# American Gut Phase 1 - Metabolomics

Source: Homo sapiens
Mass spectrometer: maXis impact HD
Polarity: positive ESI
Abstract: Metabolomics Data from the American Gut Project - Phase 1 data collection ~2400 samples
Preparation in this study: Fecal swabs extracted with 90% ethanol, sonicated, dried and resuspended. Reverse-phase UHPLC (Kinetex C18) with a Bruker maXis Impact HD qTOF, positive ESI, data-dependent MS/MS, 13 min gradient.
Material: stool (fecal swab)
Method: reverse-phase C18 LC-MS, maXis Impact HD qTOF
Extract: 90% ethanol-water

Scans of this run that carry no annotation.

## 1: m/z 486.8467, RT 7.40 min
478.3318 [100], 89.0605 [68], 373.2138 [57], 177.1111 [47], 478.8336 [42],
486.8403 [35], 221.1378 [32], 188.1019 [29], 133.0866 [26], 144.0788 [25],
166.0901 [24], 199.1254 [23], 85.1021 [18], 211.2442 [17], 437.2310 [16],
343.3184 [15], 374.2129 [14], 155.0959 [13], 362.7311 [13], 386.3419 [13],
471.1399 [13], 305.1680 [12]

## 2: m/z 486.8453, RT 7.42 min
89.0606 [100], 177.1121 [96], 478.3334 [84], 373.2150 [63], 133.0849 [63],
478.8342 [46], 485.3451 [45], 166.0892 [33], 210.1145 [32], 484.3452 [28],
333.1917 [27], 85.1005 [26], 276.1795 [25], 479.3241 [25], 199.1244 [24],
83.0855 [24], 475.8562 [22], 97.1000 [22], 222.1409 [22], 143.0713 [21],
331.1720 [21], 476.3503 [21]

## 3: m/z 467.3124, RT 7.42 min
467.3118 [100], 85.1024 [15], 133.0864 [12], 89.0613 [11], 177.1159 [11],
102.0702 [9], 351.2014 [7], 166.0928 [6], 87.0490 [6], 456.3273 [5],
175.1333 [5], 188.1027 [5], 351.7027 [5], 456.8193 [5], 362.2021 [4],
144.0748 [4], 125.0942 [4], 239.1452 [4], 298.1717 [4], 233.1695 [3],
290.1642 [3], 134.0881 [3]

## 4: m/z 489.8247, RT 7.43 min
489.8274 [100], 133.0872 [19], 487.3206 [18], 89.0592 [16], 487.8250 [12],
373.2150 [11], 155.1001 [9], 478.3391 [9], 486.8436 [6], 333.2148 [5],
221.1330 [5], 99.1175 [5], 151.0785 [5], 238.2262 [5], 244.1609 [5],
478.8405 [5], 122.0637 [4], 279.2282 [4], 166.0888 [4], 283.2752 [4],
102.0692 [4], 210.1137 [4]

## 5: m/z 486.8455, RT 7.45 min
210.1177 [100], 133.0885 [88], 486.8456 [85], 373.2200 [71], 359.2552 [54],
144.0805 [53], 188.1036 [53], 166.0878 [48], 89.0629 [47], 99.0813 [46],
145.0834 [40], 478.3224 [40], 421.2329 [39], 393.2147 [37], 225.1142 [36],
255.1476 [34], 476.3796 [33], 177.1117 [32], 206.1394 [32], 484.3625 [32],
239.1316 [30], 221.0937 [29]

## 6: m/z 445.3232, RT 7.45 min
133.0903 [100], 89.0613 [93], 177.1111 [75], 443.3309 [54], 144.0824 [41],
221.1404 [31], 87.0409 [30], 111.1138 [28], 149.0950 [28], 243.1567 [28],
80.0565 [26], 166.0907 [25], 118.0896 [25], 165.0865 [25], 200.1271 [25],
207.2033 [25], 300.2643 [25], 134.0908 [24], 178.1157 [24], 95.0859 [21],
155.0972 [21], 184.8872 [21]

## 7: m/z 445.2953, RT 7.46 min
445.2974 [100], 89.0589 [26], 102.0696 [12], 443.3235 [12], 133.0854 [9],
340.7123 [7], 155.0993 [6], 134.0947 [6], 177.1122 [6], 283.1704 [6],
296.1856 [5], 107.0842 [5], 124.0797 [4], 443.2709 [4], 309.6767 [4],
146.0916 [4], 190.1237 [4], 103.0507 [4], 334.1862 [4], 340.2028 [4],
383.3150 [4], 178.1190 [3]

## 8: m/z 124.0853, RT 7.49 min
124.0869 [100], 83.0618 [2], 107.0612 [1]

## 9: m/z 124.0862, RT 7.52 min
124.0874 [100], 99.9497 [2], 84.0471 [1], 96.0807 [1], 107.0608 [1],
102.9460 [1]

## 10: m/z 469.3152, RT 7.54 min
469.3105 [100], 421.3499 [5], 375.3126 [5], 133.0858 [5], 453.3155 [5],
449.3825 [4], 239.1479 [4], 397.3314 [4], 467.3606 [4], 282.2782 [4],
89.0591 [4], 465.7664 [4], 413.3105 [3], 240.1530 [3], 399.9825 [3],
449.2935 [3], 348.2227 [3], 378.3298 [3], 386.7654 [3], 177.1080 [3],
243.0242 [3], 289.2892 [3]

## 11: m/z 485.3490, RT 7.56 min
485.3466 [100], 117.0947 [7], 427.3258 [7], 323.2346 [7], 311.2969 [6],
256.0786 [6], 296.0063 [6], 116.0726 [5], 211.1468 [5], 283.2711 [5],
159.1320 [5], 339.1126 [5], 133.0835 [5], 212.1515 [5], 126.0302 [5],
349.2104 [4], 476.8297 [4], 300.0667 [4], 467.2129 [4], 366.2935 [3],
244.8448 [3], 251.1283 [3]

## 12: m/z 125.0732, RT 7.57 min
107.0444 [100], 84.0438 [79], 108.0433 [79]

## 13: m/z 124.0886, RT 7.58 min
124.0874 [100], 77.3490 [2]

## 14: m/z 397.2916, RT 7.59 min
397.2930 [100], 254.1404 [5], 122.1062 [5], 265.9510 [5], 167.0860 [4],
392.3700 [4], 300.8006 [4]

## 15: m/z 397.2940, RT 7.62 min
397.2939 [100], 136.1270 [12], 395.3520 [10], 147.1195 [10], 137.1335 [9],
117.9606 [9], 86.1084 [7], 240.1163 [7], 281.2961 [7], 81.0689 [7],
257.1561 [7], 139.1084 [6], 353.3593 [6], 299.1517 [5], 352.2671 [5],
190.0237 [5], 286.8340 [4]

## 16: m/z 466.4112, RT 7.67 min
449.3827 [100], 450.3878 [22], 89.0604 [17], 239.1477 [14], 133.0905 [12],
85.1007 [11], 466.4152 [9], 177.1113 [9], 451.3912 [7], 299.2998 [7],
221.1367 [5], 292.1748 [5], 157.1324 [4]

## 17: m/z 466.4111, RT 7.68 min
449.3815 [100], 450.3923 [39], 89.0587 [20], 177.1115 [19], 239.1477 [17],
133.0874 [11], 299.2989 [8], 448.3436 [6], 86.0614 [6], 198.0735 [6],
90.0634 [5], 97.0990 [5], 211.2381 [5], 372.2935 [5], 379.3147 [5],
195.1187 [5], 257.1727 [5], 101.0730 [4], 224.0744 [4], 295.0957 [4],
345.1954 [4], 405.3741 [4]

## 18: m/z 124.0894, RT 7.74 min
124.0868 [100], 91.9528 [3], 84.0823 [2], 84.0420 [1]

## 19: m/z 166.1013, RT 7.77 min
124.0875 [100], 166.0981 [99], 125.0748 [14], 125.0955 [10], 149.0877 [7],
126.0654 [7], 84.0417 [5], 149.0703 [5], 138.1077 [4]

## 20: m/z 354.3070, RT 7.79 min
331.3037 [100], 313.2966 [56], 184.0729 [21], 117.0764 [18], 295.2846 [17],
332.3076 [15], 75.0267 [14], 77.0072 [10], 333.3087 [10], 133.0837 [9],
113.0767 [9], 167.1087 [9], 255.2133 [9], 113.0275 [8], 115.0767 [8],
96.0933 [8], 149.1017 [7], 205.1902 [7], 85.1002 [7], 90.0429 [7],
151.0730 [7], 155.1208 [7]

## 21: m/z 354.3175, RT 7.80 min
331.3043 [100], 354.3150 [73], 313.2872 [21], 332.2988 [14], 131.0893 [11],
184.0713 [9], 199.1904 [9], 157.1014 [8], 171.1215 [7], 212.1232 [7],
114.9451 [7], 137.1365 [7], 139.0971 [7], 266.2841 [7], 295.2783 [7],
135.0867 [7], 177.1704 [7], 147.0869 [6], 255.1525 [6], 83.0870 [6],
195.0371 [6], 129.0630 [6]

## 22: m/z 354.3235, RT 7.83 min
331.3030 [100], 117.0748 [28], 75.0286 [19], 77.0066 [15], 256.2827 [12],
128.8634 [11], 153.0888 [11], 102.0453 [10], 313.2852 [10], 177.1303 [10],
333.3190 [9], 107.0722 [9], 349.3117 [9], 350.3114 [9], 85.0497 [8],
267.2546 [8], 132.0942 [8], 203.1447 [8], 352.3035 [7], 332.3031 [7],
97.0480 [7], 334.3082 [7]

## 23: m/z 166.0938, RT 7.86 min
124.0869 [100], 166.0973 [99], 125.0694 [18], 84.0422 [7], 105.0683 [7],
125.0935 [6], 148.0885 [6], 125.9638 [6]

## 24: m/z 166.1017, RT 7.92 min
124.0874 [100], 125.0730 [13], 109.0754 [8], 125.9680 [6], 121.0780 [4]

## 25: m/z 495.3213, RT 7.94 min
495.3261 [100], 311.2935 [28], 98.9841 [26], 146.0943 [10], 177.1130 [10],
312.2951 [9], 111.1153 [8], 199.1264 [8], 267.1744 [8], 377.2251 [8],
311.2442 [7], 435.3793 [7], 174.1618 [7], 83.0891 [7], 221.1450 [7],
77.0066 [6], 117.0886 [6], 246.2006 [6], 434.3343 [6], 441.2193 [6],
457.3452 [6], 493.3648 [6]

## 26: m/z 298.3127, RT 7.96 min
256.2647 [100], 298.3091 [60], 257.2694 [14], 181.1653 [4], 296.2864 [4]

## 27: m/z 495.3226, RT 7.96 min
495.3237 [100], 98.9862 [16], 311.2886 [13], 100.0415 [8], 267.1821 [8],
81.0686 [6], 287.0074 [6], 339.2695 [6], 171.0627 [6], 493.5343 [6],
312.2909 [5], 433.0529 [5], 205.1056 [5], 99.1129 [4], 475.2857 [4],
493.4373 [4], 184.0737 [4], 255.0577 [4]

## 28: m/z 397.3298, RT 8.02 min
397.3304 [100], 395.2174 [13], 228.2039 [10], 86.0967 [9], 338.1671 [7],
143.0091 [7], 239.2390 [7], 395.1561 [7], 354.3224 [6], 177.1136 [6],
379.1905 [6], 277.2543 [6], 395.3619 [6], 215.1871 [5], 228.9961 [5],
364.3691 [5]

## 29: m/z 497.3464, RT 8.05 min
497.3440 [100], 495.3468 [3], 495.4645 [3], 184.0684 [3], 267.1728 [3],
495.8391 [3], 119.0843 [3], 98.9864 [2], 458.3506 [2], 169.1924 [2],
177.1257 [2], 406.2747 [2], 115.0754 [2], 441.3704 [2], 138.1150 [2],
142.0278 [2], 432.8566 [2], 327.1972 [2], 354.2879 [2], 435.3671 [2],
439.3374 [2], 442.2926 [2]

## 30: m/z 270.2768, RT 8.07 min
270.2802 [100], 148.0241 [10], 149.0956 [9], 156.1119 [6], 253.1712 [6],
141.1290 [6], 267.8873 [5], 182.0826 [5], 230.1371 [5]

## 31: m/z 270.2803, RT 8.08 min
270.2764 [100], 83.0846 [9], 85.1022 [8], 98.0673 [8], 267.2614 [7],
151.1332 [7], 184.8916 [7], 253.1884 [6], 191.9528 [5], 225.8953 [5],
166.9162 [5], 171.1171 [4]

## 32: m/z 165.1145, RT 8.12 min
124.0870 [100], 165.1108 [46], 83.0622 [7], 148.0921 [5], 84.9583 [5]

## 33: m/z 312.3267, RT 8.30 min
312.3240 [100], 202.8634 [8], 249.0772 [8], 137.1002 [8], 271.1253 [8],
298.3253 [8], 193.1080 [7], 205.1547 [6], 254.0842 [6], 310.3060 [6],
218.9016 [6], 215.1231 [5]

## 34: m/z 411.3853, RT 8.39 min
109.1019 [100], 393.3648 [10], 409.3782 [8], 151.1434 [6], 107.0833 [6],
335.1965 [6], 110.1025 [6], 149.0985 [5], 127.1110 [5], 171.0065 [5],
309.3204 [5], 330.8153 [4], 267.2636 [4]

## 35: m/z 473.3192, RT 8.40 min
361.1909 [100], 473.3156 [96], 305.1305 [76], 417.2568 [70], 249.0688 [51],
362.1950 [45], 418.2534 [19], 306.1334 [17], 98.9829 [15], 250.0743 [14],
435.3599 [11], 471.3279 [11], 162.9096 [7], 75.0449 [5], 116.9957 [5],
292.2160 [5], 307.1336 [5], 200.0884 [4], 239.1167 [4], 209.0602 [4],
249.0415 [4], 89.0578 [4]

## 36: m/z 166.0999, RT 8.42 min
166.0988 [100], 124.0873 [65], 151.0033 [6], 125.0887 [5], 84.0481 [4],
120.0807 [3]

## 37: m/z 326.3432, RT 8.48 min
326.3427 [100], 284.2918 [41], 93.0646 [9], 202.1360 [7], 149.1341 [7],
213.0766 [7], 308.0987 [6], 162.0112 [5], 219.1741 [5], 257.9791 [5],
261.8744 [5], 285.8164 [5]

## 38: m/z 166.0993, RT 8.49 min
124.0881 [100], 166.0971 [98], 125.0743 [6], 138.1064 [6], 124.1116 [5],
84.0446 [4], 150.0536 [4]

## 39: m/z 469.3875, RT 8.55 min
469.3846 [100], 466.5042 [8], 284.8091 [6], 113.0405 [5], 190.9047 [5],
239.1491 [5], 213.1679 [4], 98.1042 [4], 301.0983 [4], 310.3060 [4],
115.9645 [4], 452.4368 [4], 162.9100 [3], 177.1066 [3], 367.2704 [3],
434.3111 [3], 377.0274 [3], 467.4307 [3]

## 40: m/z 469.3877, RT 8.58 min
469.3850 [100], 466.4916 [18], 146.0977 [13], 403.8599 [10], 236.2568 [9],
347.2249 [9], 467.5030 [9], 313.2708 [8], 124.0863 [8], 217.8613 [8],
235.1606 [8], 204.1200 [8], 101.0694 [7], 270.2821 [7], 212.2314 [6],
137.1343 [6], 152.9991 [5], 466.3722 [5], 467.4225 [5], 300.9458 [5],
401.7932 [5]

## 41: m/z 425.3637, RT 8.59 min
425.3620 [100], 284.8170 [9], 201.0768 [8], 170.0168 [7], 345.2802 [7],
285.0576 [7], 361.1425 [7], 175.1329 [7], 281.0327 [7], 222.1215 [7],
137.0911 [6], 233.1703 [6], 407.3487 [6], 156.1445 [6], 160.0460 [6],
172.0857 [6], 291.0480 [6], 184.0725 [6], 199.1531 [5], 352.1976 [5],
398.0078 [5], 235.9930 [5]

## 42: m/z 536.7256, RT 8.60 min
282.2798 [100], 117.0935 [49], 186.1253 [20], 299.3111 [18], 237.1432 [16],
355.0688 [15], 175.1338 [14], 267.0030 [14], 275.2709 [11], 87.0453 [11],
161.0647 [11], 179.9878 [11], 199.0449 [11], 284.2834 [11], 462.4332 [11],
287.0067 [9], 534.5223 [9], 136.0791 [8], 442.9990 [8], 215.1415 [8],
225.0434 [8], 233.1737 [8]

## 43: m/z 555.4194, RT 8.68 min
555.4246 [100], 190.9058 [18], 552.0373 [12], 117.0908 [11], 228.1728 [10],
429.2729 [10], 552.3726 [10], 257.1846 [9], 99.0798 [9], 115.0767 [9],
273.1870 [9], 379.3444 [8], 281.2847 [8], 233.1481 [7], 344.7693 [7],
536.5298 [7], 124.0866 [7], 299.1440 [7], 552.5118 [7], 146.0618 [7],
327.1987 [7], 369.3345 [7]

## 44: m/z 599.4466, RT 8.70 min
599.4495 [100], 191.9067 [13], 301.2203 [13], 439.4051 [13], 557.3683 [12],
95.0475 [11], 173.1510 [11], 86.1056 [11], 214.1571 [11], 131.1072 [10],
276.1590 [9], 369.3290 [9], 102.1004 [9], 596.7089 [9], 597.4020 [9],
428.3035 [9], 452.7235 [9], 596.9005 [9], 166.0168 [8], 203.1242 [8],
213.0092 [8], 214.9828 [8]

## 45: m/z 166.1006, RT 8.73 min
166.0975 [100], 124.0864 [64], 125.0792 [4], 83.0610 [3], 125.0997 [3]

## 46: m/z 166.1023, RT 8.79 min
124.0871 [100], 125.0728 [12], 125.0920 [11], 148.0887 [6], 98.0609 [5],
112.0687 [5], 120.0708 [5]

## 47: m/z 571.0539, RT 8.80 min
571.0553 [100], 447.2715 [10], 117.0884 [10], 455.1422 [9], 129.0969 [8],
267.1828 [8], 426.7975 [8], 567.4004 [8], 540.0052 [7], 127.0850 [7],
135.0105 [7], 400.7537 [7], 373.1227 [6], 435.2658 [6], 244.1653 [6],
313.1906 [6], 457.1770 [6], 197.1492 [6], 240.9255 [6], 226.1851 [5],
376.7286 [5], 407.2974 [5]

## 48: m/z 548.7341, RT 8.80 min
117.0915 [100], 175.1304 [47], 233.1759 [35], 146.1126 [35], 291.2146 [16],
299.3032 [15], 204.1444 [14], 297.2672 [14], 108.0844 [14], 163.0786 [13],
137.0978 [12], 143.0884 [11], 545.3835 [11], 117.0168 [11], 494.0059 [11],
546.4316 [10], 305.1972 [10], 111.1164 [9], 413.6681 [9], 252.9354 [9],
486.1720 [9], 242.8811 [9]

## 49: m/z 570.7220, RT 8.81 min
570.7202 [100], 117.0915 [19], 81.0319 [10], 233.1795 [8], 561.1017 [8],
291.2254 [7], 184.1270 [7], 211.0416 [6], 312.2996 [6], 565.8380 [6],
186.1267 [6], 198.1284 [5], 567.8799 [5], 567.9130 [5], 217.0502 [5],
279.2288 [5], 427.9250 [5], 428.8037 [5], 178.0204 [5], 206.1421 [5],
379.2436 [5], 526.2379 [5]

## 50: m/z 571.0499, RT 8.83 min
571.0554 [100], 175.1302 [16], 568.3897 [10], 81.0299 [9], 211.0495 [8],
569.4166 [7], 215.1450 [6], 463.3049 [6], 265.1692 [6], 146.1100 [6],
309.9650 [6], 128.0610 [6], 233.1718 [6], 255.1562 [5], 305.8746 [5],
186.1219 [5], 300.2620 [5], 363.9064 [5], 534.2554 [5], 84.0837 [5],
317.0948 [4], 177.1129 [4]

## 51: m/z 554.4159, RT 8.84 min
117.0898 [100], 186.1245 [89], 175.1340 [67], 215.1480 [50], 108.0870 [36],
233.1703 [35], 551.5129 [31], 81.0316 [30], 137.1082 [29], 146.1093 [23],
173.1156 [22], 282.2802 [21], 157.1075 [16], 87.0467 [15], 157.1254 [15],
190.9041 [15], 447.3012 [15], 551.6305 [13], 118.0900 [13], 309.1283 [13],
100.0495 [13], 551.3358 [12]

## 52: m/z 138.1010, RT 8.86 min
138.1027 [100], 79.0192 [16], 110.0726 [6], 122.0966 [6], 109.0758 [5]

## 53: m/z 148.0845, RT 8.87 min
148.0866 [100], 123.9692 [9], 146.0585 [8], 121.0771 [7], 122.0635 [6],
87.0170 [6], 80.9466 [5], 102.0564 [4], 106.9038 [4]

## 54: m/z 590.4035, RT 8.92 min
590.3991 [100], 310.3091 [94], 587.5768 [29], 588.5572 [27], 588.4334 [25],
587.0580 [24], 309.3273 [23], 582.8942 [22], 587.5473 [20], 585.2863 [19],
131.0681 [18], 117.0903 [18], 306.2068 [18], 186.1261 [17], 244.1619 [17],
495.8610 [17], 166.1273 [16], 559.0150 [16], 83.0219 [15], 126.0630 [15],
387.2521 [15], 190.9026 [14]

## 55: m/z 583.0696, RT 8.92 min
81.0338 [100], 186.1253 [98], 149.1346 [97], 299.1473 [97], 233.1763 [93],
215.1448 [85], 475.9913 [82], 558.0178 [80], 285.8203 [74], 302.2029 [72],
580.2792 [70], 287.9482 [61], 373.9674 [59], 515.2648 [59], 563.3613 [59],
581.2652 [54], 117.0923 [52], 175.1391 [52], 245.9431 [52], 574.2714 [52],
581.5460 [52], 579.9017 [51]

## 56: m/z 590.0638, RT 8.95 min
590.0656 [100], 310.3083 [15], 117.0914 [12], 587.0500 [12], 588.4066 [11],
273.1854 [10], 157.1053 [9], 587.5498 [7], 154.1246 [7], 231.1664 [7],
293.2086 [7], 139.9822 [6], 215.1118 [6], 587.4002 [6], 233.1740 [6],
244.1655 [6], 462.4112 [6], 588.5198 [6], 234.8349 [6], 247.8308 [6],
558.9724 [6], 208.9132 [5]

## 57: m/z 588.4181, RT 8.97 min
586.0496 [100], 558.0187 [73], 585.4684 [32], 215.1429 [31], 559.0114 [25],
227.9260 [23], 117.0848 [21], 487.3286 [20], 212.9176 [18], 156.1307 [17],
586.4965 [17], 305.2048 [17], 458.0068 [17], 286.1805 [16], 234.1835 [14],
418.7678 [14], 516.5852 [14], 115.0750 [13], 130.0954 [13], 189.1542 [13],
254.1073 [13], 290.9943 [13]

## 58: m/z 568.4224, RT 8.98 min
117.0903 [100], 175.1321 [74], 565.5588 [69], 233.1763 [68], 282.2768 [42],
566.5642 [36], 310.3168 [34], 327.3344 [25], 99.0805 [24], 309.3203 [22],
291.2115 [21], 146.1120 [20], 166.1276 [19], 299.3055 [19], 204.1528 [16],
407.2992 [13], 312.1024 [12], 566.5148 [12], 108.0889 [11], 553.3645 [11],
311.3209 [11], 292.9944 [10]

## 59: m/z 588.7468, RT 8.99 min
586.0424 [100], 117.0895 [72], 558.0248 [51], 186.1228 [38], 175.1351 [35],
585.4597 [33], 233.1731 [24], 389.2807 [22], 584.0063 [21], 587.0492 [20],
277.0385 [20], 305.8350 [20], 155.0860 [19], 228.7360 [19], 87.0469 [16],
248.1663 [16], 291.2133 [16], 247.8282 [16], 577.5078 [16], 475.9912 [14],
184.9694 [14], 310.3152 [14]

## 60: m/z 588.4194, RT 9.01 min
558.0173 [100], 586.0461 [93], 247.8348 [66], 117.0912 [51], 329.1959 [44],
184.0213 [39], 487.3292 [39], 396.2802 [39], 204.0808 [34], 274.9303 [34],
198.1284 [29], 274.1908 [29], 282.2713 [29], 141.0179 [28], 305.1721 [28],
284.1737 [28], 305.8750 [28], 329.9639 [28], 182.9668 [27], 186.1270 [27],
215.1429 [27], 227.9205 [27]

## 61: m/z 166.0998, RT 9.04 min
166.0973 [100], 124.0874 [94], 149.0728 [6], 120.0817 [5], 148.0866 [4]

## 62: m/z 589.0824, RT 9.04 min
587.5514 [100], 244.1662 [94], 586.0411 [87], 558.0051 [64], 475.3045 [43],
306.2049 [41], 587.0581 [38], 291.2258 [38], 173.1208 [35], 393.9696 [32],
559.0187 [32], 117.0900 [31], 204.9733 [30], 585.9878 [28], 136.0920 [27],
176.1376 [27], 399.4807 [27], 254.1033 [26], 331.2374 [26], 587.4127 [26],
203.9919 [25], 409.2684 [25]

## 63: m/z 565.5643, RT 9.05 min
282.2794 [100], 565.5721 [91], 310.3100 [78], 117.0909 [40], 281.2951 [33],
327.3396 [31], 283.2852 [22], 175.1311 [21], 311.3119 [16], 563.3408 [15],
146.1133 [15], 233.1702 [15], 299.3006 [13], 309.3243 [13], 562.3416 [11],
108.0872 [11], 328.3445 [11], 312.3197 [10], 204.1570 [9], 247.0981 [8],
357.2318 [8], 313.6983 [7]
